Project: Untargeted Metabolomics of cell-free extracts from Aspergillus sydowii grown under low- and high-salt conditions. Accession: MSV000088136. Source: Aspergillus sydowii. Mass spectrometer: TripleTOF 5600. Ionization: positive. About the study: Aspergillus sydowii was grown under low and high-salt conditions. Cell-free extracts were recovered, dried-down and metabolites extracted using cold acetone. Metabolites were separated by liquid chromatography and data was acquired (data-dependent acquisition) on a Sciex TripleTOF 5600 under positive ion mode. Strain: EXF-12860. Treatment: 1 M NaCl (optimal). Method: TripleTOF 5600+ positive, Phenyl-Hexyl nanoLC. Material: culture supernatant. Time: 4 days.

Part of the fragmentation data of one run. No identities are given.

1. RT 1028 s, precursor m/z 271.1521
- s (above 20% of base peak): 141.0913; 253.1962; 271.1547
- m (5-20%): 123.0797; 143.0844; 161.0950; 171.1203; 175.1151; 197.0763; 203.1426; 211.1458; 213.1600; 229.0938; 229.2124; 235.1254; 240.2425; 253.1396; 254.1506

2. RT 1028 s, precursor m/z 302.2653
- s (above 20% of base peak): 302.2692
- m (5-20%): 241.2328; 284.2488
- w (below 5%): 169.0832; 173.0134; 188.1547; 200.2452; 202.0997; 205.1104; 212.2317; 240.2306; 243.0567; 273.1811; 284.0493; 284.1848; 284.2115; 284.2723; 285.1524

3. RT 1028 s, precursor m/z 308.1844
- s (above 20% of base peak): 272.2080; 290.2190
- m (5-20%): 182.0809; 254.1947
- w (below 5%): 136.0742; 150.1340; 165.0520; 218.1448; 220.1572

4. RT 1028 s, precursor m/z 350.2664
- s (above 20% of base peak): 205.0841; 219.1709; 292.2287; 315.1935
- m (5-20%): 173.0985; 219.0991; 233.1095; 245.1618; 246.2211; 288.2664; 292.2541; 303.2009; 332.1802; 332.2041; 332.2504; 333.1960; 333.2103; 350.2612

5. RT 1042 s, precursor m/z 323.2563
- s (above 20% of base peak): 305.2528; 318.2997; 323.2581
- m (5-20%): 133.0986; 161.0963; 165.0929; 175.1480; 179.1043; 191.1877; 193.1229; 193.1574; 245.2277; 249.1774; 269.2199
- w (below 5%): 259.2375; 287.2458; 305.1571; 305.1897

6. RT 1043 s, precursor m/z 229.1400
- s (above 20% of base peak): 176.1522; 193.1218; 194.1615; 211.1323; 212.1729
- m (5-20%): 110.1046; 134.1042; 148.1226; 157.0986; 175.1165; 187.9892; 211.1032
- w (below 5%): 111.0818; 135.0464; 147.1133; 212.0639

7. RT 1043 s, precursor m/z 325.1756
- s (above 20% of base peak): 166.0876; 279.1718; 307.2642
- m (5-20%): 123.1171; 163.1112; 165.1249; 202.1063; 211.1089; 219.1521; 237.1767; 271.2469; 279.1402; 289.2477; 307.1879
- w (below 5%): 95.0871; 121.0937; 123.0825; 271.1777

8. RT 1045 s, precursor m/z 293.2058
- s (above 20% of base peak): 293.2082
- m (5-20%): 223.1342; 247.1494; 275.1986
- w (below 5%): 95.0520; 149.0952; 163.1119; 188.0249; 205.1302; 229.1863; 247.0938; 247.2047; 257.1959; 275.1138; 275.1573; 275.1732; 290.2717; 290.2905

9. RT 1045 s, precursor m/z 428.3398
- s (above 20% of base peak): 428.3373
- m (5-20%): 149.0975; 201.0983; 213.0620; 328.2420; 328.2559; 370.2339; 370.2664
- w (below 5%): 158.0863; 165.0884; 175.1178; 202.1098; 258.1070; 269.0399; 269.0594; 282.0559; 364.2401; 412.1771

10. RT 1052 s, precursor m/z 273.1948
- s (above 20% of base peak): 196.1405; 255.2510; 256.1616
- m (5-20%): 195.1382; 255.2080

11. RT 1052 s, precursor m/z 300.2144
- s (above 20% of base peak): 123.1151; 284.0345; 300.2166
- m (5-20%): 254.0918; 254.1075; 284.0499

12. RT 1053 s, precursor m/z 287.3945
- s (above 20% of base peak): 69.0745; 83.0909; 85.0614; 111.1185; 133.0962; 170.0598; 185.1239; 193.1495; 195.1350; 227.1717; 234.1439; 241.1269; 269.1776; 269.1873; 269.2192; 269.2620; 282.0982
- m (5-20%): 57.0727
